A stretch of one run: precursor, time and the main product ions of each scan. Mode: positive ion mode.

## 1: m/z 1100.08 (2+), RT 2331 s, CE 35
-----
> 729.46: 100
> 1781.87: 82
> 1040.60: 78
> 1260.67: 75
> 1470.66: 63
> 1373.84: 52
> 1159.58: 37
> 418.31: 34
> 1782.97: 33
> 828.55: 31
> 1085.61: 30
> 939.49: 26
> 1471.72: 25
> 1868.96: 24
> 1586.85: 24
> 826.47: 23
> 999.08: 19
> 1084.72: 17
> 922.48: 17
> 1374.88: 16
> 1067.66: 16
> 730.47: 15
-----

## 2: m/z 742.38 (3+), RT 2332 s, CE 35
-----
> 677.46: 100
> 1033.22: 83
> 710.86: 76
> 766.34: 75
> 805.50: 74
> 530.38: 66
> 417.37: 62
> 731.36: 55
> 840.24: 55
> 1120.59: 50
> 848.73: 49
> 878.58: 48
> 724.17: 43
> 730.69: 43
> 561.07: 42
> 711.62: 37
> 775.00: 36
> 896.34: 34
> 991.57: 33
> 904.92: 33
> 1024.46: 33
> 674.38: 31
-----

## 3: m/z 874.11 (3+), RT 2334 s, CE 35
-----
> 804.46: 100
> 856.56: 58
> 959.15: 52
> 862.26: 41
> 952.62: 39
> 857.35: 37
> 1018.27: 32
> 1009.04: 31
> 1031.60: 31
> 1230.59: 31
> 961.61: 29
> 853.95: 26
> 905.51: 25
> 805.47: 25
> 843.68: 24
> 835.34: 24
> 858.41: 24
> 1117.33: 24
> 947.59: 23
> 953.77: 22
> 863.10: 22
> 855.80: 22
-----

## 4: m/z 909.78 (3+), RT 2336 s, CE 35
-----
> 863.30: 100
> 959.17: 90
> 878.58: 87
> 793.23: 78
> 993.39: 73
> 1201.55: 68
> 892.30: 55
> 877.39: 54
> 763.55: 51
> 1202.41: 42
> 842.75: 40
> 953.31: 37
> 1014.77: 33
> 887.79: 32
> 859.23: 31
> 951.76: 29
> 1259.53: 29
> 764.56: 28
> 893.46: 28
> 865.17: 27
> 745.60: 27
> 879.55: 27
-----

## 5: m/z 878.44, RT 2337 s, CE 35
-----
> 860.60: 100
> 861.49: 80
> 850.46: 65
> 765.46: 56
> 859.68: 29
> 833.31: 24
> 761.42: 20
> 843.46: 14
> 551.28: 12
> 650.36: 11
> 763.58: 11
> 692.50: 11
> 862.49: 10
> 664.53: 10
> 863.29: 9
> 868.71: 8
> 831.98: 8
> 842.24: 8
> 779.43: 8
> 747.34: 7
> 749.56: 7
> 741.37: 6
-----

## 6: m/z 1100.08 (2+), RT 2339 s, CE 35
-----
> 729.41: 100
> 1040.58: 64
> 1260.68: 60
> 1470.68: 59
> 1781.88: 58
> 1373.73: 57
> 939.49: 32
> 418.25: 32
> 828.59: 31
> 1783.00: 31
> 1159.50: 30
> 1869.00: 25
> 1085.72: 25
> 826.53: 23
> 1471.76: 22
> 1041.65: 20
> 999.04: 20
> 1084.84: 19
> 1067.42: 18
> 1586.88: 17
> 1261.82: 16
> 1453.80: 15
-----

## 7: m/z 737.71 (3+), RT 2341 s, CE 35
-----
> 1033.38: 100
> 905.20: 89
> 1024.72: 71
> 663.41: 62
> 997.80: 59
> 710.92: 58
> 726.45: 58
> 403.30: 53
> 766.63: 53
> 791.50: 51
> 896.33: 49
> 989.15: 46
> 962.20: 45
> 560.94: 45
> 878.55: 44
> 848.67: 43
> 1091.54: 32
> 774.82: 31
> 1120.55: 31
> 991.60: 31
> 516.33: 30
> 840.13: 29
-----

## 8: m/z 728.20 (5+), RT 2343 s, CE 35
-----
> 710.19: 100
> 960.75: 95
> 716.25: 74
> 648.96: 73
> 954.73: 65
> 983.84: 64
> 915.23: 64
> 699.01: 59
> 677.47: 59
> 711.39: 55
> 971.70: 51
> 379.66: 47
> 780.21: 45
> 902.79: 42
> 931.64: 41
> 714.60: 39
> 650.03: 39
> 864.99: 37
> 622.21: 36
> 692.30: 34
> 656.00: 33
> 933.89: 32
-----

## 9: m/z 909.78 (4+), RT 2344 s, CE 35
-----
> 958.99: 100
> 863.42: 98
> 763.58: 86
> 1201.69: 78
> 878.73: 64
> 745.37: 64
> 891.70: 62
> 877.40: 51
> 993.45: 51
> 959.70: 50
> 888.20: 49
> 892.63: 48
> 953.27: 47
> 793.64: 46
> 865.22: 45
> 1259.10: 44
> 897.46: 42
> 1180.38: 42
> 879.65: 38
> 901.02: 37
> 951.45: 35
> 842.69: 35
-----

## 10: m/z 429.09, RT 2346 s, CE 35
-----
> 341.01: 100
> 411.06: 10
> 358.67: 7
> 319.04: 6
> 410.15: 4
-----

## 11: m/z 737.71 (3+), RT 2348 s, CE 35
-----
> 711.12: 100
> 997.78: 82
> 726.16: 78
> 1033.63: 77
> 1024.70: 75
> 403.25: 73
> 560.93: 67
> 1032.94: 67
> 663.42: 65
> 896.28: 63
> 905.55: 60
> 791.59: 58
> 904.85: 57
> 766.71: 57
> 878.51: 54
> 848.72: 49
> 774.89: 41
> 1074.69: 40
> 991.62: 40
> 897.09: 39
> 989.22: 36
> 720.65: 35
-----

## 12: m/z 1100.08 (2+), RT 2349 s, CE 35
-----
> 729.51: 100
> 1260.66: 81
> 1781.89: 71
> 1470.70: 68
> 1040.59: 67
> 1373.80: 57
> 939.51: 44
> 999.37: 40
> 418.30: 39
> 1782.90: 36
> 1868.88: 32
> 1471.76: 31
> 826.56: 31
> 1085.46: 29
> 1159.78: 29
> 1261.82: 28
> 1084.34: 28
> 828.54: 28
> 1041.82: 27
> 1067.70: 24
> 730.47: 23
> 1374.89: 22
-----

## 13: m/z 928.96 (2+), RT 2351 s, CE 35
-----
> 1063.67: 100
> 845.58: 99
> 1162.71: 53
> 916.55: 52
> 911.19: 44
> 1012.48: 38
> 794.25: 31
> 910.17: 21
> 574.44: 19
> 906.89: 17
> 788.50: 16
> 897.62: 14
> 892.63: 14
> 687.49: 14
> 906.17: 14
> 1152.50: 14
> 1265.56: 13
> 908.15: 12
> 994.48: 10
> 777.46: 10
> 996.31: 10
> 827.55: 10
-----

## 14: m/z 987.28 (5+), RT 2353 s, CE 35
-----
> 932.29: 100
> 1242.89: 87
> 1200.99: 46
> 1242.26: 38
> 967.74: 35
> 968.75: 35
> 1080.36: 34
> 1113.35: 31
> 1207.33: 24
> 969.70: 21
> 928.32: 18
> 940.81: 17
> 1180.97: 17
> 847.88: 15
> 1236.99: 14
> 964.63: 13
> 970.65: 13
> 1155.43: 12
> 1051.84: 11
> 1028.88: 10
> 1013.44: 10
> 927.61: 10
-----

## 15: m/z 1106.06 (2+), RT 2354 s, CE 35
-----
> 1088.52: 100
> 1091.65: 83
> 1333.77: 67
> 1547.90: 61
> 1089.58: 60
> 1548.91: 60
> 1432.77: 58
> 878.46: 42
> 1087.61: 41
> 1220.71: 32
> 991.40: 30
> 1334.97: 26
> 779.48: 25
> 1092.60: 25
> 664.60: 24
> 1809.87: 22
> 957.11: 22
> 1808.78: 19
> 780.71: 18
> 1075.49: 18
> 1070.55: 18
> 1695.78: 18
-----

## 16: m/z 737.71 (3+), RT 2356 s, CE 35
-----
> 1033.12: 100
> 905.06: 65
> 726.35: 61
> 878.47: 57
> 663.39: 56
> 791.38: 55
> 710.90: 54
> 766.51: 54
> 896.41: 48
> 991.52: 46
> 403.29: 44
> 997.64: 44
> 1024.49: 44
> 848.47: 35
> 1120.65: 35
> 560.88: 31
> 719.31: 29
> 702.30: 29
> 720.37: 29
> 962.16: 28
> 989.01: 28
> 1091.76: 26
-----

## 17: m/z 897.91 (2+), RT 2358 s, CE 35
-----
> 777.51: 100
> 1000.43: 40
> 690.42: 34
> 879.98: 23
> 447.27: 21
> 1018.41: 15
> 1330.57: 14
> 1087.49: 13
> 1003.77: 11
> 633.40: 11
> 1348.45: 11
> 887.39: 10
> 880.60: 9
> 869.55: 9
> 774.36: 9
> 871.24: 8
> 872.45: 7
> 1069.37: 5
> 982.41: 5
> 1105.47: 5
> 873.46: 5
> 759.44: 5
-----

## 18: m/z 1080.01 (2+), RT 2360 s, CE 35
-----
> 1226.60: 100
> 1026.58: 79
> 911.57: 48
> 1357.72: 43
> 933.37: 39
> 1227.64: 39
> 1062.38: 37
> 1428.83: 31
> 1139.58: 30
> 1248.44: 29
> 1358.77: 28
> 1063.44: 27
> 1543.71: 26
> 1614.80: 25
> 551.33: 25
> 1027.50: 22
> 1608.74: 21
> 1884.70: 20
> 1955.88: 19
> 1609.69: 17
> 785.12: 17
> 1020.42: 17
-----

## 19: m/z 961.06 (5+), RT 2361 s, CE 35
-----
> 1203.88: 100
> 1204.49: 84
> 903.44: 53
> 1148.73: 27
> 1144.20: 20
> 1148.05: 18
> 911.33: 15
> 746.70: 12
> 1304.05: 11
> 1236.83: 10
> 944.72: 9
> 1266.17: 8
> 943.20: 8
> 1237.60: 8
> 538.83: 7
> 1172.80: 7
> 1139.91: 7
> 1151.55: 6
> 939.27: 6
> 935.24: 6
> 1123.37: 6
> 846.37: 6
-----

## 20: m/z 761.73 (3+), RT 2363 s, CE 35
-----
> 1069.26: 100
> 750.39: 69
> 1060.48: 46
> 961.48: 40
> 653.14: 35
> 1012.65: 29
> 596.52: 28
> 749.73: 26
> 743.62: 25
> 744.47: 19
> 605.46: 19
> 956.24: 16
> 1003.79: 16
> 741.11: 15
> 662.09: 15
> 962.68: 15
> 720.01: 13
> 1074.62: 13
> 1051.75: 12
> 995.09: 12
> 947.23: 11
> 1004.47: 10
-----

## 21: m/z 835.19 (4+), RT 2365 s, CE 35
-----
> 822.22: 100
> 765.46: 83
> 1008.84: 83
> 758.58: 76
> 803.12: 56
> 780.21: 48
> 1291.00: 39
> 759.68: 38
> 932.59: 25
> 951.33: 25
> 817.82: 25
> 797.24: 24
> 881.79: 23
> 379.90: 20
> 605.50: 18
> 819.98: 18
> 662.16: 18
> 1045.65: 18
> 855.38: 16
> 1203.68: 16
> 1009.66: 15
> 1247.43: 14
-----

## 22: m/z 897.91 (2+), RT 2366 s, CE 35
-----
> 777.42: 100
> 1000.39: 42
> 690.42: 39
> 880.16: 33
> 447.35: 20
> 1018.43: 17
> 1330.51: 15
> 1003.55: 14
> 1087.42: 12
> 633.60: 11
> 1348.51: 11
> 774.29: 10
> 869.49: 9
> 887.37: 7
> 1105.52: 7
> 872.55: 7
> 982.41: 6
> 778.39: 6
> 759.58: 6
> 878.92: 5
> 1144.45: 5
> 792.28: 5
-----

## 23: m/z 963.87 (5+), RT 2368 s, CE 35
-----
> 1203.98: 100
> 1204.61: 50
> 903.46: 32
> 1152.21: 25
> 1147.54: 15
> 746.82: 9
> 1171.58: 8
> 653.59: 8
> 941.42: 7
> 1172.47: 6
> 911.72: 6
> 946.54: 6
> 937.95: 6
> 911.01: 6
> 945.74: 6
> 1076.45: 5
> 1094.44: 5
> 1082.94: 5
> 1151.53: 5
> 1270.89: 5
> 1154.93: 5
> 944.59: 4
-----

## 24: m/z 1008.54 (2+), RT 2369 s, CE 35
-----
> 951.32: 100
> 836.76: 89
> 932.56: 61
> 1045.63: 53
> 1201.74: 50
> 971.55: 38
> 990.86: 28
> 1084.55: 27
> 758.43: 25
> 845.61: 22
> 1314.87: 22
> 989.82: 19
> 1202.90: 15
> 991.81: 15
> 1046.74: 14
> 827.65: 14
> 780.01: 14
> 942.53: 13
> 1226.42: 13
> 1171.72: 13
> 894.13: 13
> 972.36: 13
-----

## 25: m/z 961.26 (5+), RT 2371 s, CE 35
-----
> 1204.02: 100
> 1148.40: 17
> 1144.08: 15
> 903.46: 14
> 902.86: 10
> 943.03: 9
> 1304.13: 8
> 944.77: 7
> 911.20: 6
> 746.40: 6
> 1198.27: 5
> 685.34: 5
> 1172.04: 5
> 1236.96: 5
> 1079.34: 5
> 943.86: 4
> 948.72: 4
> 1127.72: 4
> 928.21: 4
> 702.34: 4
> 846.48: 4
> 653.41: 4
-----

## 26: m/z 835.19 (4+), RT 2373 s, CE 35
-----
> 822.15: 100
> 765.38: 89
> 758.52: 60
> 803.05: 59
> 1009.32: 51
> 780.23: 45
> 759.59: 40
> 1008.67: 40
> 1291.00: 34
> 1065.40: 30
> 932.62: 29
> 817.87: 27
> 816.87: 23
> 1045.69: 22
> 855.31: 20
> 596.56: 20
> 379.85: 19
> 1247.54: 19
> 714.73: 19
> 605.50: 18
> 820.26: 16
> 951.02: 16
-----

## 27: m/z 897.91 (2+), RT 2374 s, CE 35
-----
> 777.44: 100
> 1000.36: 39
> 690.43: 38
> 879.91: 22
> 447.23: 20
> 1018.36: 17
> 1330.43: 16
> 1087.52: 14
> 880.51: 13
> 1003.65: 13
> 633.34: 13
> 1348.53: 12
> 774.40: 9
> 1105.56: 9
> 982.41: 8
> 869.53: 7
> 872.49: 7
> 871.32: 6
> 778.51: 6
> 887.33: 5
> 1144.49: 5
> 759.44: 5
-----

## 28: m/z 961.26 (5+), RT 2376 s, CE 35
-----
> 1204.32: 100
> 903.56: 21
> 1148.46: 15
> 1144.34: 10
> 1149.09: 6
> 902.90: 6
> 1266.23: 6
> 1237.24: 5
> 1303.95: 5
> 746.53: 4
> 943.36: 3
> 910.91: 3
> 944.49: 3
> 1076.58: 3
> 1176.71: 3
> 1168.91: 3
> 938.33: 3
-----

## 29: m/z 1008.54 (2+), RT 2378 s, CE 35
-----
> 951.35: 100
> 836.55: 57
> 1045.69: 54
> 1201.73: 54
> 837.33: 51
> 932.57: 50
> 971.62: 44
> 1046.75: 26
> 758.43: 24
> 991.75: 24
> 1084.67: 23
> 1202.81: 22
> 990.97: 22
> 845.57: 21
> 933.65: 17
> 1314.78: 15
> 952.34: 14
> 780.19: 14
> 601.45: 14
> 986.34: 11
> 1171.64: 11
> 972.61: 11
-----

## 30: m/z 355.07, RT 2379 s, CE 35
-----
> 267.04: 100
> 284.88: 16
> 337.12: 6
> 339.08: 4
-----

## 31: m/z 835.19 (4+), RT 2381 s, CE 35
-----
> 765.27: 100
> 822.14: 97
> 1008.82: 82
> 758.51: 63
> 802.97: 44
> 1290.97: 37
> 816.63: 32
> 759.56: 32
> 780.01: 31
> 1247.36: 28
> 932.49: 26
> 854.93: 25
> 817.42: 24
> 999.86: 22
> 1203.88: 21
> 1065.13: 21
> 605.57: 21
> 881.69: 21
> 819.92: 20
> 1045.70: 19
> 379.82: 19
> 818.13: 18
-----

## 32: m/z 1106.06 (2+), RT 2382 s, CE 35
-----
> 1088.75: 100
> 1091.68: 76
> 1432.71: 67
> 1333.82: 67
> 1087.63: 63
> 1547.79: 59
> 1220.54: 52
> 779.43: 46
> 1548.74: 45
> 878.54: 39
> 1092.62: 38
> 991.43: 38
> 664.49: 34
> 1334.81: 34
> 1808.89: 30
> 956.48: 28
> 1089.78: 25
> 957.31: 21
> 1774.88: 20
> 1221.59: 20
> 1433.72: 19
> 1809.85: 19
-----

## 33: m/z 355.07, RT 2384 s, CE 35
-----
> 266.97: 100
> 284.91: 15
> 337.09: 6
> 339.09: 4
-----

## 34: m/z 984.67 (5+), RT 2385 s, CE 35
-----
> 1242.79: 100
> 932.32: 92
> 1197.31: 62
> 1080.30: 55
> 966.61: 35
> 967.51: 26
> 962.26: 25
> 1193.53: 24
> 965.95: 20
> 1113.32: 18
> 968.45: 17
> 911.37: 17
> 954.12: 16
> 1198.93: 16
> 972.12: 14
> 927.63: 14
> 1013.47: 13
> 933.55: 12
> 772.78: 12
> 899.43: 11
> 926.76: 11
> 1158.45: 11
-----

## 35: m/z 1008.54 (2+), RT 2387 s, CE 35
-----
> 951.34: 100
> 836.78: 81
> 932.47: 49
> 1201.77: 44
> 1045.67: 41
> 971.52: 34
> 989.47: 28
> 990.48: 25
> 991.39: 25
> 758.42: 22
> 1314.85: 22
> 845.57: 21
> 1084.56: 19
> 714.79: 15
> 942.51: 14
> 1171.59: 13
> 972.46: 12
> 967.35: 10
> 780.13: 10
> 894.10: 10
> 1085.72: 10
> 1226.56: 9
-----

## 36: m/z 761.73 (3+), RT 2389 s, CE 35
-----
> 1069.57: 100
> 750.25: 92
> 1060.55: 77
> 961.59: 67
> 1068.94: 43
> 744.41: 38
> 743.44: 38
> 1003.91: 36
> 653.19: 35
> 1012.91: 30
> 605.58: 29
> 749.60: 23
> 596.39: 22
> 662.12: 20
> 1074.53: 19
> 962.71: 17
> 994.98: 16
> 741.29: 16
> 711.20: 15
> 639.42: 15
> 720.13: 15
> 834.15: 15
-----

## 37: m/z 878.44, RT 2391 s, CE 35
-----
> 860.50: 100
> 861.55: 87
> 850.50: 62
> 765.34: 56
> 833.47: 18
> 843.48: 16
> 664.42: 12
> 761.43: 12
> 859.40: 12
> 551.37: 10
> 842.56: 10
> 748.58: 9
> 692.50: 9
> 779.50: 8
> 763.59: 7
> 747.37: 7
> 741.47: 7
> 650.55: 7
> 749.58: 6
> 579.43: 6
> 651.41: 6
> 832.47: 6
-----

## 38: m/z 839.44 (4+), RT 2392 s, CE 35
-----
> 825.81: 100
> 821.52: 62
> 770.54: 56
> 758.52: 51
> 820.60: 43
> 808.14: 30
> 827.21: 28
> 806.66: 25
> 822.36: 23
> 808.77: 21
> 809.74: 20
> 860.52: 19
> 787.04: 18
> 802.13: 17
> 817.33: 17
> 1298.76: 17
> 816.40: 16
> 803.11: 15
> 1043.21: 14
> 998.55: 14
> 896.46: 14
> 1077.29: 14
-----

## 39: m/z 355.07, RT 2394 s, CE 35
-----
> 267.01: 100
> 284.89: 16
> 337.08: 7
> 339.07: 4
-----

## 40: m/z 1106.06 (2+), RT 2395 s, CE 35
-----
> 1088.62: 100
> 1091.56: 86
> 1333.71: 73
> 1547.78: 60
> 878.52: 59
> 1432.80: 54
> 991.64: 49
> 1092.56: 46
> 1087.57: 40
> 1220.64: 40
> 1334.79: 39
> 779.36: 38
> 1089.76: 36
> 1548.71: 36
> 956.57: 33
> 1221.72: 29
> 1433.81: 29
> 1809.99: 26
> 664.38: 25
> 1033.52: 23
> 861.55: 22
> 957.29: 22
-----

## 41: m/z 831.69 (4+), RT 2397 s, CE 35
-----
> 818.50: 100
> 1001.56: 64
> 758.57: 44
> 780.33: 42
> 814.29: 36
> 772.97: 29
> 816.67: 27
> 760.25: 25
> 1283.89: 25
> 1009.51: 24
> 1058.06: 23
> 932.59: 22
> 881.79: 22
> 798.38: 21
> 817.69: 21
> 1108.80: 20
> 1069.13: 20
> 1002.22: 19
> 759.55: 19
> 815.70: 19
> 605.60: 17
> 804.59: 14
-----

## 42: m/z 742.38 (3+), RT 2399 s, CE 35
-----
> 711.15: 100
> 677.40: 87
> 731.09: 81
> 766.67: 69
> 805.57: 65
> 878.45: 59
> 905.21: 57
> 417.26: 56
> 1033.75: 52
> 530.30: 51
> 991.59: 46
> 1120.68: 38
> 997.70: 37
> 1024.85: 36
> 560.95: 33
> 1032.93: 32
> 724.29: 31
> 839.88: 31
> 848.42: 31
> 962.13: 30
> 775.08: 30
> 678.47: 27
-----

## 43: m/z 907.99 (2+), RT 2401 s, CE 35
-----
> 1037.58: 100
> 1038.59: 38
> 760.36: 31
> 742.20: 15
> 1324.89: 14
> 890.54: 13
> 1150.64: 12
> 778.31: 12
> 889.59: 9
> 887.00: 9
> 699.30: 9
> 864.42: 9
> 1036.95: 8
> 1237.72: 8
> 761.40: 7
> 647.16: 7
> 560.10: 7
> 891.37: 6
> 673.17: 6
> 827.46: 6
> 893.46: 6
> 759.69: 5
-----

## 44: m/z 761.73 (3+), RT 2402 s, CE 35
-----
> 1069.27: 100
> 750.11: 83
> 653.23: 35
> 961.62: 32
> 744.28: 31
> 1060.96: 24
> 719.69: 23
> 596.69: 23
> 1012.90: 22
> 1060.17: 22
> 605.50: 16
> 1051.68: 14
> 743.37: 14
> 846.57: 14
> 661.77: 13
> 647.52: 13
> 956.25: 11
> 1074.65: 11
> 1003.78: 11
> 710.78: 11
> 741.40: 10
> 882.23: 10
-----

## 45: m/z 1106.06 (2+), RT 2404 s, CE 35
-----
> 1088.66: 100
> 1091.54: 95
> 1333.74: 79
> 1547.81: 76
> 1220.69: 64
> 1432.76: 64
> 1548.80: 61
> 878.47: 59
> 1089.63: 49
> 779.38: 48
> 1092.59: 48
> 1433.79: 43
> 1334.71: 37
> 956.72: 36
> 1087.41: 35
> 991.78: 35
> 1808.97: 34
> 664.31: 28
> 1221.61: 25
> 1774.87: 23
> 1420.71: 23
> 1660.77: 20
-----

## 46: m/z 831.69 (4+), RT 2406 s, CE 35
-----
> 818.79: 100
> 1001.62: 86
> 758.49: 56
> 1002.37: 55
> 1058.39: 42
> 773.05: 42
> 798.43: 37
> 759.63: 31
> 816.55: 28
> 818.05: 28
> 605.69: 25
> 653.10: 25
> 760.60: 24
> 814.55: 24
> 661.81: 23
> 944.13: 23
> 596.95: 22
> 1009.62: 22
> 881.88: 22
> 932.59: 20
> 379.66: 20
> 813.78: 20
-----

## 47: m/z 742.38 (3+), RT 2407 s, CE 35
-----
> 711.08: 100
> 731.02: 87
> 677.44: 74
> 1033.25: 73
> 805.53: 58
> 530.38: 57
> 560.99: 54
> 417.31: 49
> 878.46: 45
> 905.20: 42
> 775.13: 40
> 848.70: 40
> 896.41: 38
> 991.61: 37
> 1120.58: 36
> 839.86: 36
> 766.53: 33
> 1024.47: 30
> 1105.69: 29
> 646.56: 28
> 1088.63: 24
> 725.23: 24
-----

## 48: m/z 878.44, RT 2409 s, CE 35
-----
> 860.70: 100
> 861.59: 92
> 850.44: 72
> 765.56: 55
> 859.91: 26
> 843.40: 17
> 833.51: 17
> 779.36: 14
> 551.32: 13
> 664.26: 13
> 761.41: 13
> 842.49: 8
> 692.43: 8
> 579.40: 8
> 748.41: 8
> 763.50: 7
> 832.36: 7
> 480.29: 7
> 650.38: 7
> 764.50: 6
> 651.42: 6
> 749.48: 6
-----

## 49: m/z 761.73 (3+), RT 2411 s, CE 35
-----
> 1069.66: 100
> 750.26: 99
> 961.52: 50
> 605.69: 33
> 1061.13: 33
> 744.67: 32
> 653.09: 29
> 1060.35: 26
> 662.23: 23
> 962.58: 22
> 1003.91: 21
> 1074.61: 19
> 596.54: 17
> 1012.83: 17
> 710.94: 15
> 720.03: 15
> 644.52: 14
> 647.51: 13
> 639.12: 13
> 743.43: 13
> 741.71: 12
> 1052.38: 12
-----

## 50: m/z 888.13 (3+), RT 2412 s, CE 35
-----
> 1065.41: 100
> 1009.33: 74
> 871.20: 69
> 877.11: 67
> 1008.52: 58
> 1201.45: 46
> 1116.46: 44
> 876.42: 41
> 951.41: 41
> 870.36: 32
> 1066.38: 30
> 1172.95: 24
> 1202.21: 22
> 758.52: 19
> 932.54: 17
> 1045.74: 15
> 1173.73: 14
> 845.51: 14
> 795.70: 13
> 780.21: 13
> 857.74: 13
> 1115.61: 12
-----

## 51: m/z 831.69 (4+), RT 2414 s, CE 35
-----
> 818.47: 100
> 1001.81: 82
> 758.47: 51
> 780.27: 49
> 759.74: 39
> 1058.30: 37
> 814.21: 30
> 772.95: 28
> 798.34: 28
> 1009.53: 23
> 816.27: 22
> 881.83: 21
> 819.91: 21
> 1069.14: 21
> 817.22: 20
> 653.23: 20
> 813.36: 19
> 714.83: 19
> 760.75: 19
> 379.77: 18
> 944.30: 18
> 983.56: 18
-----

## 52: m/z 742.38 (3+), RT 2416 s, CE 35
-----
> 677.39: 100
> 905.11: 82
> 417.30: 82
> 710.91: 81
> 805.55: 80
> 766.41: 79
> 724.40: 74
> 878.54: 72
> 730.99: 71
> 530.31: 64
> 1120.70: 63
> 991.59: 58
> 560.84: 55
> 848.50: 54
> 896.44: 52
> 1032.89: 49
> 839.85: 44
> 1105.75: 42
> 774.79: 41
> 723.58: 39
> 997.74: 36
> 702.17: 36
-----

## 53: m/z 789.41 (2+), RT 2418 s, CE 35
-----
> 935.52: 100
> 643.51: 20
> 1162.60: 17
> 626.40: 15
> 810.63: 15
> 625.44: 12
> 1048.60: 12
> 676.60: 11
> 809.93: 10
> 771.44: 10
> 770.59: 10
> 780.28: 9
> 1154.53: 8
> 1041.51: 8
> 537.38: 7
> 883.75: 7
> 703.37: 6
> 772.42: 6
> 608.24: 6
> 424.16: 6
> 756.74: 5
> 513.24: 5
-----

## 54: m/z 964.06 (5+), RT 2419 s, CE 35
-----
> 1204.21: 100
> 903.34: 26
> 1152.09: 21
> 946.62: 10
> 1203.57: 9
> 1147.70: 8
> 1308.96: 7
> 1171.70: 5
> 1241.71: 5
> 1270.76: 5
> 653.46: 4
> 911.80: 4
> 746.54: 4
> 942.07: 4
> 911.08: 4
> 934.61: 4
> 878.51: 3
> 938.14: 3
> 595.45: 3
> 947.69: 3
> 1172.51: 3
> 1074.52: 3
-----

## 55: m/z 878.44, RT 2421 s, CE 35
-----
> 861.51: 100
> 860.60: 92
> 850.58: 65
> 765.45: 60
> 859.86: 24
> 833.48: 20
> 843.39: 17
> 761.37: 12
> 664.32: 11
> 832.49: 11
> 551.32: 11
> 779.63: 10
> 764.68: 9
> 842.33: 9
> 692.40: 8
> 763.48: 7
> 746.46: 7
> 651.42: 7
> 650.47: 7
> 579.26: 7
> 816.45: 6
> 749.40: 6
-----

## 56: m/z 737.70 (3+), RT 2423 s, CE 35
-----
> 766.51: 100
> 1033.07: 99
> 896.52: 82
> 904.87: 78
> 878.60: 66
> 663.47: 64
> 710.97: 63
> 726.25: 62
> 403.37: 58
> 840.06: 56
> 1024.43: 56
> 791.45: 52
> 560.82: 49
> 997.51: 46
> 516.40: 44
> 991.52: 43
> 720.33: 43
> 646.48: 38
> 848.45: 38
> 1120.71: 36
> 989.03: 31
> 589.45: 31
-----

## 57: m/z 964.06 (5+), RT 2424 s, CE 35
-----
> 1204.58: 100
> 1203.86: 82
> 903.53: 47
> 1152.26: 30
> 1147.54: 15
> 746.67: 11
> 1308.73: 11
> 1148.19: 9
> 911.32: 9
> 1151.58: 7
> 1076.45: 7
> 1083.10: 7
> 946.80: 6
> 653.76: 6
> 946.19: 6
> 1171.99: 6
> 947.54: 5
> 604.13: 5
> 1242.07: 5
> 1309.48: 5
> 538.86: 5
> 1143.60: 4
-----

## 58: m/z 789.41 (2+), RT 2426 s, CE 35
-----
> 935.56: 100
> 810.25: 28
> 643.31: 23
> 1162.66: 20
> 625.54: 17
> 771.37: 15
> 676.60: 15
> 1048.56: 12
> 626.45: 11
> 707.50: 9
> 883.82: 8
> 756.67: 8
> 608.18: 7
> 770.45: 7
> 772.23: 6
> 1154.53: 6
> 775.21: 6
> 537.35: 6
> 598.33: 6
> 936.74: 6
> 703.49: 6
> 811.16: 5
-----

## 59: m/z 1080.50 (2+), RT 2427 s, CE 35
-----
> 1226.68: 100
> 1026.57: 79
> 911.49: 63
> 1062.53: 56
> 1357.65: 52
> 1428.73: 39
> 1543.68: 34
> 1139.63: 26
> 965.52: 25
> 964.40: 24
> 1614.97: 22
> 551.30: 22
> 1027.51: 21
> 1885.91: 21
> 1063.75: 20
> 1227.88: 18
> 1055.60: 18
> 1061.33: 18
> 1867.67: 17
> 1609.70: 16
> 1249.43: 16
> 1956.75: 16
-----

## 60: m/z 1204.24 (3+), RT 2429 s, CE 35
-----
> 1561.65: 100
> 1562.57: 98
> 1186.45: 94
> 1461.94: 85
> 1111.52: 78
> 1185.57: 75
> 1187.27: 72
> 1518.54: 70
> 1612.15: 64
> 1404.42: 62
> 1361.06: 60
> 1611.22: 56
> 1170.71: 55
> 1171.85: 50
> 1147.03: 46
> 1405.32: 45
> 1452.86: 39
> 1188.50: 38
> 1453.92: 36
> 1552.78: 36
> 1175.73: 36
> 1154.97: 33
-----

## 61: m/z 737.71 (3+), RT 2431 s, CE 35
-----
> 1033.33: 100
> 711.04: 69
> 726.23: 58
> 904.94: 50
> 896.53: 49
> 766.73: 46
> 997.83: 46
> 663.48: 42
> 403.26: 42
> 840.11: 41
> 791.51: 40
> 962.26: 37
> 878.54: 36
> 905.58: 32
> 848.74: 31
> 1024.46: 30
> 1120.63: 29
> 991.61: 27
> 1091.57: 27
> 546.59: 26
> 516.46: 24
> 775.21: 24
-----

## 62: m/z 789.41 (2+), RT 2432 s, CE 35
-----
> 935.52: 100
> 936.58: 31
> 643.41: 25
> 626.28: 22
> 810.44: 21
> 625.29: 16
> 1162.58: 16
> 772.41: 13
> 771.46: 11
> 1048.68: 9
> 676.69: 8
> 883.74: 8
> 537.36: 8
> 608.32: 8
> 1041.65: 8
> 703.42: 7
> 1163.63: 7
> 627.37: 6
> 512.31: 6
> 513.28: 5
> 1154.60: 5
> 1005.69: 5
-----

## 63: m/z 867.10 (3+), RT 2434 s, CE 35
-----
> 978.13: 100
> 904.65: 90
> 1034.90: 88
> 1179.37: 76
> 855.44: 64
> 719.60: 60
> 849.51: 54
> 978.82: 51
> 840.01: 48
> 960.66: 46
> 776.19: 43
> 848.57: 39
> 1099.67: 36
> 628.27: 35
> 856.12: 33
> 626.24: 30
> 627.18: 29
> 905.51: 29
> 850.52: 28
> 685.59: 26
> 1330.59: 25
> 1204.80: 25
-----

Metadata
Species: Homo sapiens
Instrument: Thermo LTQ XL
Study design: In-gel proteomic characterization of pooled exercise-induced sweat to deepen coverage of the sweat protein content. Pooled sweat was separated on two SDS-PAGE gels with different loading (peptide-based vs protein-based), and gel slices were analysed.
Material: sweat
Treatment: exercise on treadmill
Fraction: gel slice B
Method: gel loaded with 2ug_Protein
This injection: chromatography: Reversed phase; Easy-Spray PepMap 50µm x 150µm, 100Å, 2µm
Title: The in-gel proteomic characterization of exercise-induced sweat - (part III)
